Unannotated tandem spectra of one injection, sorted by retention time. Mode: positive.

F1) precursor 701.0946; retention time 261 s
mz  Int.
683.0668  38
681.0855  22
659.0897  21
643.1240  26
460.1965  29
406.0568  22
367.0376  33
359.0497  22
357.0381  65
356.0472  189
355.0440  1000
350.2191  21
336.0542  25
335.0662  22
334.0632  95
333.0631  345
311.0848  22
306.6979  24
282.8499  23
277.3473  26
255.0864  22
245.1089  29

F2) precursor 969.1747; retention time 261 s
mz  Int.
882.0516  98
865.9787  77
681.0760  110
680.9332  93
665.1118  96
661.2315  79
661.1097  241
660.1841  91
660.1047  387
659.1906  98
659.1030  1000
658.9435  77
644.1377  79
640.9380  76
553.3888  77
550.4700  76
387.0494  76
385.0458  74
371.8939  77
367.0376  96
356.0406  77
355.0465  363
349.0460  100
333.0620  120
311.0806  153
289.3086  95
262.7823  79
233.0793  83

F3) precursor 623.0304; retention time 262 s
mz  Int.
623.0308  196
558.0101  37
541.0112  36
540.0052  200
477.9936  70
475.9911  34
450.0397  29
428.9832  29
413.9694  67
393.9728  58
372.6530  37
353.9566  44
351.9507  44
333.0604  42
331.9529  32
318.9604  38
313.9890  31
313.0754  128
312.0836  245
311.2399  31
311.0804  1000
270.9128  28
245.9435  35
218.0213  37
168.0033  30
156.0755  82
156.0117  68
108.0449  33

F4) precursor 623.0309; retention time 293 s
mz  Int.
623.0368  694
602.0240  121
558.0194  336
541.0211  194
540.0619  124
540.0058  1000
538.0052  113
494.0068  104
477.9893  351
475.9959  193
455.9910  232
415.9715  151
413.9732  176
393.9736  261
384.2351  103
369.6588  107
351.9599  156
349.9663  113
331.9537  177
289.9406  146
279.7827  121
274.9404  100
266.7577  120
249.0178  106
248.9833  98
234.8064  112
233.0066  100
204.9780  98

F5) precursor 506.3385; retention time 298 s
mz  Int.
506.3459  1000
503.3327  274
485.9542  333
416.0232  363
414.9414  267
413.2459  259
394.8631  274
386.8069  341
380.1737  363
376.8632  326
365.1358  296
362.9550  230
343.0504  356
341.0210  497
305.1706  393
301.9678  445
299.0319  437
279.1865  341
274.1487  437
242.9011  430
239.1116  289
233.1339  378
232.8699  311
209.1167  533
189.0111  304
129.0486  356
101.0061  430
84.9602  422

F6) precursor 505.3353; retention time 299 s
mz  Int.
505.3323  1000
502.8242  36
416.1244  94
413.9335  46
388.1568  102
386.2050  44
377.1487  53
360.9504  41
342.8551  74
340.2211  55
337.2029  93
322.9241  86
322.0317  55
321.9960  52
321.1975  80
316.8340  49
309.9298  116
302.1473  69
295.9221  63
286.9667  68
284.0780  58
278.1991  155
250.8528  57
246.9234  77
245.1181  50
188.9564  77
185.1394  55
131.0047  69

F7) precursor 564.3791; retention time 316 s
mz  Int.
564.3831  1000
507.9903  167
473.9606  214
454.2328  167
411.9098  161
403.8325  234
399.0055  193
387.8592  255
363.0722  188
361.1204  224
351.1644  214
334.9034  234
312.8623  266
311.0082  224
276.9302  219
262.9400  172
228.1346  271
200.0500  193
196.8689  182
182.0447  245
169.0260  229
165.9262  224
164.9317  260
150.9893  214
115.9601  234
86.8819  266

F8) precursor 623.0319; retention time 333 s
mz  Int.
623.0310  1000
621.4191  652
559.0425  121
558.0176  409
546.1362  117
541.0062  167
540.0071  725
538.8026  115
538.0046  125
477.9909  412
475.9907  244
455.9855  271
415.9704  161
413.9796  324
412.7454  115
412.0188  129
395.9737  123
393.9672  294
363.9705  113
360.9165  117
352.9361  111
351.9569  242
333.9547  148
322.1031  113
288.9389  125
168.0042  113
125.9912  138
124.0000  119

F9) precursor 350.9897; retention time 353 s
mz  Int.
349.1931  102
342.0626  100
335.1015  105
334.0953  346
328.1103  124
317.0819  105
316.0836  205
314.0838  121
305.0708  94
298.0788  154
294.1021  286
292.0912  132
276.0921  147
269.1035  169
268.1366  117
268.0962  1000
258.0818  250
241.1045  96
240.0715  185
212.8704  104
185.1132  113
184.1149  100
184.0754  92
164.9872  115
140.0895  126
131.0093  96
103.0239  145
91.0554  136

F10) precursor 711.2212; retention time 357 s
mz  Int.
711.2184  46
669.3268  49
624.1148  42
435.1108  46
418.1053  74
417.1065  260
416.2045  45
416.1013  1000
415.2570  42
400.0907  75
399.0937  144
398.1905  52
398.0919  812
397.9499  46
397.2800  40
397.0106  50
389.0863  47
388.0672  83
381.7371  46
370.0508  45
346.1032  64
340.4080  41
338.1211  44
337.1266  170
336.1206  552
310.0907  41
298.0905  42
129.1049  42

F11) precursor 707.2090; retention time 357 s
mz  Int.
671.2208  43
597.1196  42
554.0058  41
426.0791  42
417.0899  44
416.1010  593
408.0731  49
398.1640  41
398.0917  327
391.0798  41
390.0623  55
352.0962  48
339.1427  39
338.1233  72
337.9369  39
337.1242  360
336.1197  1000
336.0029  39
332.3835  41
326.1326  42
325.9101  43
308.0899  56
294.1084  44
274.0234  46
268.1017  47
184.0766  106
173.9877  46
136.0301  55

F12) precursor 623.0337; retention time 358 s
mz  Int.
623.0291  1000
558.0209  715
540.9998  211
540.0080  565
518.0347  201
495.9979  247
494.0015  197
477.9886  829
476.0255  308
475.9907  378
457.9890  328
455.9919  488
416.9664  191
416.0917  197
396.9629  197
393.9709  324
353.9554  308
337.1318  268
336.1223  892
336.0246  187
333.9587  207
314.1501  274
288.9319  194
269.9680  194
268.0997  204
248.9734  234
247.9113  211
122.9926  187

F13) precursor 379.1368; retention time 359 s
mz  Int.
370.1054  54
346.0979  48
342.1162  115
340.1145  50
337.1880  68
337.1204  177
337.0639  54
336.1211  1000
334.9796  55
328.1279  79
328.0990  147
321.0014  71
319.0979  49
314.0834  102
310.1119  56
309.1008  71
308.7584  48
308.0951  76
305.0739  60
298.9422  72
276.0938  57
269.1048  47
268.9630  80
268.0962  186
194.8879  49
169.8255  46
159.1172  46
131.0569  46

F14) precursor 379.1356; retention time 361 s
mz  Int.
368.3488  85
343.1203  148
342.1179  186
338.6610  96
337.1219  421
336.1839  119
336.1584  79
336.1190  1000
333.1089  116
329.2346  87
328.1007  90
298.0667  123
289.1835  114
287.1015  81
281.1741  94
268.0950  139
258.9648  92
246.9454  107
237.9051  88
228.9730  105
226.9204  79
199.0196  92
188.7871  92
172.0556  94
151.0065  85
150.1381  81
142.9460  79
107.0493  87

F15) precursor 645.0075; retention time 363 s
mz  Int.
611.9580  20
608.2215  21
572.9601  25
482.7863  22
337.1262  36
336.1205  1000
335.6869  32
330.8595  26
329.6709  25
318.1692  27
315.1435  45
314.1380  168
313.0381  40
286.1237  36
286.1041  26
285.8900  27
269.0970  150
268.0982  168
226.2739  25
226.0527  25
213.8807  25
192.8812  22
166.9828  22
143.1219  21
130.9978  27
100.0613  23

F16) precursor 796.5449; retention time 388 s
mz  Int.
796.5439  1000
793.7056  231
793.4760  150
793.2744  113
791.9144  146
788.8519  142
781.5771  154
755.0148  166
728.9438  125
700.9448  219
685.1721  146
666.4758  186
647.9217  202
626.6154  113
617.0090  150
610.9849  125
605.0344  211
601.2021  170
550.8522  134
549.0062  158
531.9997  206
488.6746  150
338.2769  154
291.0354  174
284.9062  182
184.0887  194
161.0413  170
137.0801  231

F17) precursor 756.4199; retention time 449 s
mz  Int.
753.4970  103
717.0352  93
714.9873  79
697.4807  122
694.6016  100
671.8648  144
662.6068  91
659.6015  98
622.0309  91
619.5941  112
596.8234  112
585.2198  105
560.2509  81
537.2855  86
523.3148  86
510.3137  81
474.1640  98
461.2416  81
413.2058  84
380.2704  134
377.3494  151
339.8251  120
300.0983  110
264.8679  153
231.0805  96
200.1063  127
184.0734  1000
169.0984  98

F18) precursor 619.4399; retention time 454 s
mz  Int.
619.4435  477
617.5300  270
595.9160  306
587.3674  326
558.0170  679
541.0087  264
540.0087  1000
482.1274  306
481.9397  285
477.9876  700
475.9897  404
457.9876  290
415.9713  591
398.9619  270
395.9698  280
393.9727  326
391.9572  275
351.9631  280
349.9661  762
341.7629  264
333.9548  326
331.9472  306
329.9578  280
321.2403  264
315.1909  259
245.9343  534
206.9720  259
125.9958  326

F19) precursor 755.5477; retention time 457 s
mz  Int.
752.5217  75
659.5910  102
635.7003  68
456.2226  72
425.1635  71
386.7995  76
375.1328  71
342.2301  79
339.2945  89
308.7799  69
248.1090  114
247.0737  114
244.0891  72
200.1037  90
193.1550  81
191.0885  84
184.0738  1000
184.0243  75
157.1203  165
148.9932  79
146.9861  88
138.0548  76
136.0419  69
130.1054  72
129.1064  118
129.0600  73
125.0027  98
115.0757  90

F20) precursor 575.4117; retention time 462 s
mz  Int.
575.4121  1000
573.3313  85
402.2082  97
402.1683  97
398.2513  107
388.9207  87
383.2026  107
360.7841  70
351.2947  67
349.2968  69
343.9822  79
328.0559  74
315.1695  90
297.2023  75
292.9885  69
277.2147  75
266.1213  72
222.8838  70
212.9369  74
203.0697  72
184.0710  114
180.9627  101
170.9984  65
164.9290  80
121.1040  84
120.0802  75
82.9458  101
80.9591  94

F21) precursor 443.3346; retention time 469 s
mz  Int.
443.3353  1000
441.7128  105
438.9764  45
429.4165  93
399.2365  61
397.3282  61
396.2195  57
378.0454  105
301.9992  105
279.0551  97
272.8702  75
251.9942  55
246.9206  77
227.1183  116
224.9754  87
208.0088  91
195.9331  99
180.0363  93
170.8896  99
166.9343  99
149.1316  75

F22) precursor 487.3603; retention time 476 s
mz  Int.
487.3600  1000
483.3592  138
438.8386  57
435.4430  83
433.9551  70
399.2838  97
390.1688  78
380.2552  131
377.3073  112
368.9939  68
365.1359  106
335.0383  74
314.3552  55
311.2929  93
310.7705  70
287.0881  53
248.8107  87
217.1259  93
184.1374  131
182.9848  110
164.9165  106
147.1138  174
95.0842  89

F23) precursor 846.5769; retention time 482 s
mz  Int.
846.5725  110
833.6511  108
807.9855  255
800.5593  100
794.4292  100
789.2718  121
735.4802  115
726.5493  106
705.0409  126
703.6534  112
672.1801  112
666.4738  113
662.6218  216
661.6139  184
589.0988  115
542.8389  106
425.2045  126
377.1183  100
311.2545  106
290.9984  123
233.1705  125
193.1991  102
184.0723  1000
183.9137  100
164.9344  113
111.1227  125
87.0433  117
80.9503  112

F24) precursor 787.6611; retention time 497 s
mz  Int.
787.6495  71
785.4327  69
771.7049  67
691.6286  71
689.6343  96
647.6025  88
623.0076  68
607.5646  86
604.5500  76
557.4499  67
542.4906  89
531.2386  67
475.8274  76
453.3264  69
421.2695  91
416.8828  75
357.2473  82
341.3033  64
277.2179  133
247.2482  99
203.1263  64
185.0794  119
184.0732  1000
182.0124  85
135.1412  84
135.1204  76
94.0287  99
86.0944  84

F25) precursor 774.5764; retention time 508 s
mz  Int.
774.5873  263
760.5858  161
666.4850  136
661.6353  152
661.5800  177
633.5665  144
632.6411  152
631.5693  125
631.4567  116
576.5729  199
496.3509  125
478.3245  136
443.1381  119
441.2962  177
417.3014  136
380.3210  186
363.1709  122
362.9209  114
310.3185  147
265.2920  144
264.2698  125
235.1963  122
186.0792  139
184.0740  1000
183.1219  111
143.1124  122
140.9047  169
87.0414  172

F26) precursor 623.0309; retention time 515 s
mz  Int.
623.0300  1000
558.0214  260
555.9588  177
542.0096  149
540.1276  159
540.0065  642
477.9901  240
455.9950  162
439.4109  152
439.0049  144
416.0231  164
415.9742  217
395.9640  154
394.9554  142
393.9711  146
331.9452  146
324.1505  144
282.2775  232
265.2703  212
264.2689  260
252.2665  179
191.9548  192
162.0216  197
161.1296  162
123.9978  177
115.0776  149
103.0077  169
87.9972  159

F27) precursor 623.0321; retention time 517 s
mz  Int.
623.0327  1000
621.4169  197
607.3254  187
558.0120  869
540.0039  783
477.9873  265
475.9963  318
457.3015  190
455.9845  256
413.9809  325
402.3322  187
354.9484  200
332.9458  239
331.9491  338
329.9545  302
290.9915  223
290.0056  216
289.9379  207
275.1437  216
269.9292  203
264.2676  760
230.0333  203
164.9318  184
145.0117  187
126.0047  216
100.0078  203
95.0843  197
89.0596  187

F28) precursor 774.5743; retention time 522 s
mz  Int.
774.5755  133
675.6316  96
647.7194  84
631.8063  86
616.4907  86
599.4957  77
521.4930  88
495.0580  89
479.3335  99
461.0496  89
443.3347  106
305.1540  91
264.2711  200
252.2716  98
249.1399  104
233.1733  96
221.1778  77
220.9621  111
220.1827  88
219.1761  123
195.0009  232
188.1212  111
184.0745  1000
183.8731  98
183.1541  81
158.0184  77
157.1202  93
125.0048  84

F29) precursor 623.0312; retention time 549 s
mz  Int.
623.0302  902
620.3852  270
619.7526  249
574.2887  262
558.0217  346
556.2495  308
541.0024  245
540.0086  1000
477.9853  574
475.9957  325
465.0491  350
436.0195  245
413.9785  350
395.9776  274
382.2967  262
381.3062  253
352.9442  257
351.9684  430
331.9541  240
329.9599  245
315.1520  304
269.1686  249
265.2737  367
264.2679  878
252.2698  532
243.0653  270
225.9004  312
184.0788  270

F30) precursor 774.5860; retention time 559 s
mz  Int.
774.5790  292
689.5135  125
675.6729  110
663.4381  147
632.5609  120
630.5677  127
629.5262  267
604.5456  105
604.5114  142
602.5043  120
601.5507  150
576.4916  135
455.0975  137
382.7749  135
371.1696  105
359.2567  110
357.1912  150
336.1342  164
282.2717  164
270.2459  294
264.2665  130
200.8634  115
194.9990  174
185.0745  164
184.0756  1000
124.9998  172
118.1214  110
117.0866  110

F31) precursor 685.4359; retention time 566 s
mz  Int.
685.4332  1000
666.6355  71
646.6529  68
645.0060  62
609.3896  56
561.3860  70
551.5201  56
549.5125  55
549.4755  71
542.4948  70
505.4446  73
499.3583  83
496.2690  68
449.1382  66
393.3085  71
372.2353  56
299.1386  75
242.2882  61
233.1820  58
184.1024  64
184.0726  53
164.1083  64
147.1138  61
145.9996  82
120.9664  103
117.0910  60
115.0769  65
95.0843  75

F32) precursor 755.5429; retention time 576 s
mz  Int.
690.4753  147
576.5688  167
572.3190  144
424.7948  169
411.2975  147
397.3837  169
389.2532  239
347.2201  179
341.3298  139
323.3284  152
300.2366  152
299.7339  134
291.2126  189
286.8358  132
279.1548  154
273.6950  147
273.1835  152
236.1731  149
233.1760  271
216.1488  142
215.1443  331
186.1246  612
184.0744  1000
175.1364  189
157.1073  164
132.0604  184
131.0345  142
117.0932  308

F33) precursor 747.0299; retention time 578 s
mz  Int.
680.4666  147
606.5497  294
605.5528  616
604.5348  843
603.5373  471
575.5027  180
543.3992  147
465.3518  297
462.9855  142
447.2687  167
429.2720  160
389.2466  252
308.3014  172
291.2158  214
250.0917  142
244.1739  165
233.1776  446
215.1435  145
214.1397  150
203.1351  160
195.0075  167
186.1322  185
184.0739  586
176.1367  145
175.1313  601
157.1053  170
117.0919  1000
98.9886  152

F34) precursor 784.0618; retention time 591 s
mz  Int.
784.0501  112
781.5585  120
724.5020  106
664.4480  135
644.6375  115
478.3351  101
471.0012  102
360.2561  120
331.2422  112
291.2151  101
274.1883  107
273.7047  102
244.1742  138
233.1745  317
233.1097  107
215.1403  213
200.1261  106
194.9992  143
186.1241  402
185.0798  141
184.0741  1000
176.1341  98
175.1342  216
160.1145  124
149.8874  115
124.0872  129
118.1258  98
117.0931  197

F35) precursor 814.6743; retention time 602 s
mz  Int.
796.6567  92
727.9617  107
634.6190  207
618.6106  107
617.6016  146
616.5973  234
578.5312  117
492.0551  98
437.0576  95
371.1579  100
370.2776  95
369.3716  101
282.2816  98
272.1871  137
264.2646  501
221.2309  97
211.2000  100
208.0027  128
203.1263  103
186.0774  107
184.0741  1000
176.0679  93
175.1328  92
153.0554  129
125.0010  112
117.0958  134
93.0751  101
86.0999  95

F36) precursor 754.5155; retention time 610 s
mz  Int.
752.0461  227
617.5027  283
613.5523  227
356.2037  220
349.2560  250
345.2369  250
341.1860  213
320.2093  207
319.2216  240
316.2055  210
293.2233  227
291.2083  223
285.7052  237
279.2041  217
265.2497  207
261.1725  303
259.1693  233
242.2755  207
233.1731  243
230.1446  227
229.1399  300
203.1255  297
200.1182  1000
184.0751  750
175.1327  567
164.0750  237
164.0139  217
87.0453  896

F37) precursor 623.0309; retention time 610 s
mz  Int.
623.0316  874
559.0076  281
558.0218  307
540.0063  756
477.9861  365
475.9951  215
415.9641  236
413.9923  189
408.0297  160
394.9576  192
393.9716  354
371.1580  163
349.9733  181
327.9516  165
310.2833  157
290.9268  265
285.2954  252
284.2891  186
283.2806  239
282.2777  357
269.9335  297
265.2716  564
264.2681  1000
252.2662  299
166.0491  186
140.0705  165
103.0057  165
81.0719  218

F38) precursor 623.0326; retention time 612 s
mz  Int.
623.0333  743
621.4122  340
620.3752  146
619.3604  169
613.3514  137
605.6025  196
558.0202  169
540.0090  627
477.9913  272
475.9967  401
455.9880  224
415.9713  241
413.9816  181
331.9575  171
290.9306  148
287.9377  137
284.8226  141
284.2819  154
282.2812  308
269.0091  158
266.9818  146
265.2697  266
264.2684  1000
252.2671  179
236.2464  156
219.1194  139
183.9541  143
96.0813  150

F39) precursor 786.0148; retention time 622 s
mz  Int.
786.0148  309
783.5602  302
783.5511  260
782.6250  185
782.5720  316
690.6260  142
689.6360  142
617.5028  253
591.4842  203
524.3570  149
409.2315  135
374.7553  172
341.1927  149
319.2254  208
291.2153  147
261.1713  187
258.1689  147
235.1564  138
233.1710  135
231.1559  144
230.1503  158
203.1304  255
200.1203  804
184.0732  1000
175.1336  266
145.0869  138
99.0815  142
87.0471  391

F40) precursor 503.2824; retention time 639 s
mz  Int.
503.2810  1000
501.5185  82
501.3918  69
501.3231  64
500.4066  101
488.3450  118
458.3303  54
457.4115  64
457.2730  210
455.3943  107
455.3222  64
407.3394  88
399.2420  195
387.2134  159
360.1237  75
351.1234  94
319.1841  118
312.2719  107
282.2783  60
262.0479  144
259.2142  116
214.0813  109
141.0179  124
137.1313  124
123.0389  79

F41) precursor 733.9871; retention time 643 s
mz  Int.
731.6127  144
731.5075  138
713.4906  120
663.5449  122
654.9855  120
643.4577  118
618.5242  238
617.5423  135
617.4984  192
591.5433  214
586.3812  131
575.5120  129
447.3206  124
435.4311  144
371.2507  129
264.1733  120
251.1903  135
235.1603  170
234.1795  146
214.0934  124
206.1425  151
203.1211  111
186.0714  118
185.0776  133
184.0737  1000
177.1191  124
157.1222  111
117.0899  131

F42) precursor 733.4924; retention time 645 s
mz  Int.
731.5289  191
730.8402  108
711.0494  125
698.9312  125
618.5126  239
617.5094  283
615.4912  279
594.5389  137
592.5281  225
523.0288  125
449.3446  126
449.2351  129
429.3626  118
414.8687  110
297.3294  110
278.9852  114
242.2776  122
206.1469  169
185.0722  125
184.0744  1000
183.8274  126
177.1089  143
175.1383  114
157.1217  139
140.9638  108
137.1128  177
117.0953  151
87.0488  120

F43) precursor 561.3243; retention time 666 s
mz  Int.
561.3248  668
559.6204  171
559.5175  1000
559.3804  969
558.1682  166
542.4999  149
516.3165  123
513.3356  120
495.6730  117
493.3302  131
493.0388  160
425.1299  134
423.8807  211
416.3999  217
403.1016  114
345.0780  146
341.3034  203
327.3528  117
310.3058  428
309.3280  123
307.3001  169
307.2722  157
282.2827  126
280.2679  131
264.2728  294
163.0022  120
147.9756  120
93.0693  180

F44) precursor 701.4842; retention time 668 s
mz  Int.
701.4766  105
698.3527  103
666.5786  96
647.8156  122
644.6119  143
643.5366  209
641.5771  98
607.3839  107
588.5363  150
586.9435  98
563.5024  109
553.0240  103
499.7978  98
473.1648  96
435.3557  122
383.0200  103
315.0462  98
311.3243  105
265.2531  94
246.0777  160
226.9533  96
200.9705  107
185.0962  111
184.0732  1000
183.2106  126
142.9436  158
132.0739  143
109.1055  126

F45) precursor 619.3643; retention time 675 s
mz  Int.
619.3661  1000
617.5771  246
616.5841  257
615.1726  179
577.0397  243
574.6213  186
573.3629  193
559.5164  182
558.0156  182
540.0117  218
527.6248  182
487.3477  243
477.9834  179
457.9765  186
431.0356  189
415.9616  189
349.2556  193
280.9569  189
264.7672  182
264.2672  571
262.2535  186
251.1233  214
238.2512  186
213.9647  189
202.8995  179
150.0672  243
123.0454  246
88.0474  189

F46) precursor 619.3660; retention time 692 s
mz  Int.
619.3602  1000
616.5878  257
596.3922  223
574.3580  336
573.3595  630
558.0078  208
541.0019  208
497.9913  226
455.9876  204
439.1929  177
430.9666  238
415.1281  193
414.0069  230
397.1618  215
376.8173  211
289.0519  223
282.2763  509
269.2994  204
264.2671  781
262.2591  204
255.1787  230
255.1533  204
252.2670  241
222.9762  241
167.9246  174
107.9728  177
97.1070  211
93.0714  204

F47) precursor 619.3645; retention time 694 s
mz  Int.
619.3663  1000
617.5390  162
616.5830  209
582.3146  222
574.3647  189
540.0031  205
478.0807  159
477.9888  162
457.9941  159
455.9968  195
429.2880  159
393.9785  156
391.9806  182
373.9627  185
350.8105  172
348.9885  192
331.2103  202
311.9487  162
289.9850  182
287.9406  172
283.2811  152
282.2834  189
271.1321  169
268.8946  179
264.2643  454
238.8809  225
158.9568  166
99.0399  195

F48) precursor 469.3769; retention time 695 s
mz  Int.
469.3714  1000
467.5509  244
467.3016  526
466.5242  452
450.4863  348
430.7343  259
427.2881  319
423.2380  252
408.1778  533
370.8053  407
357.1944  326
324.0749  385
295.2108  511
287.1725  319
268.9953  444
242.8542  252
242.2834  422
240.2652  422
231.1738  370
226.9529  341
184.8869  267
163.0020  385
133.0900  474
131.1661  237
121.1015  348
115.9621  437
80.9501  333
48.0334  237

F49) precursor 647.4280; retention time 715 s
mz  Int.
647.4296  239
630.6177  182
604.9747  104
559.5209  162
520.2535  91
497.8123  129
479.9682  80
470.9612  82
352.1666  93
337.2570  109
324.8983  121
291.2251  118
283.2774  111
282.3413  98
282.2756  398
272.0490  105
266.8965  86
265.2728  303
264.3048  166
264.2686  1000
263.2588  80
262.2567  198
252.2747  80
239.0188  82
196.8769  102
174.0740  125
152.1073  102
117.1036  80

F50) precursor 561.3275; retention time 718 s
mz  Int.
561.3281  1000
559.5105  576
559.4291  117
559.3815  699
559.2881  105
558.5503  142
548.0717  130
536.3702  114
517.3261  96
516.3241  98
515.3047  282
514.3464  93
469.3166  75
464.1546  98
457.2979  93
430.9422  77
401.2251  161
355.3085  142
307.9564  130
282.2957  212
264.2994  182
264.2186  82
257.2790  114
225.8769  138
208.9532  107
206.8923  103
135.0030  98
97.0463  100

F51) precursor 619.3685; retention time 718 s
mz  Int.
619.3658  1000
617.4548  196
617.3647  154
616.5118  158
602.0373  150
574.3762  158
573.3608  292
558.0171  192
555.0417  154
548.4208  165
540.0021  200
517.9955  173
508.3992  185
413.9870  215
331.9496  308
304.8665  196
289.9485  231
282.8370  188
267.9378  200
265.2763  173
264.2710  946
262.2480  223
226.9477  192
220.8916  208
206.8911  169
181.1236  196
125.8978  196
123.1230  212

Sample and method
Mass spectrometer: maXis
Preparation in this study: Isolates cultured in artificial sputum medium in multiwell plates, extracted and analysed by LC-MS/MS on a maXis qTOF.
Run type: pooled QC
Project: CF Strains ASM Media
Tags: Cystic Fibrosis, isolates, pathogen
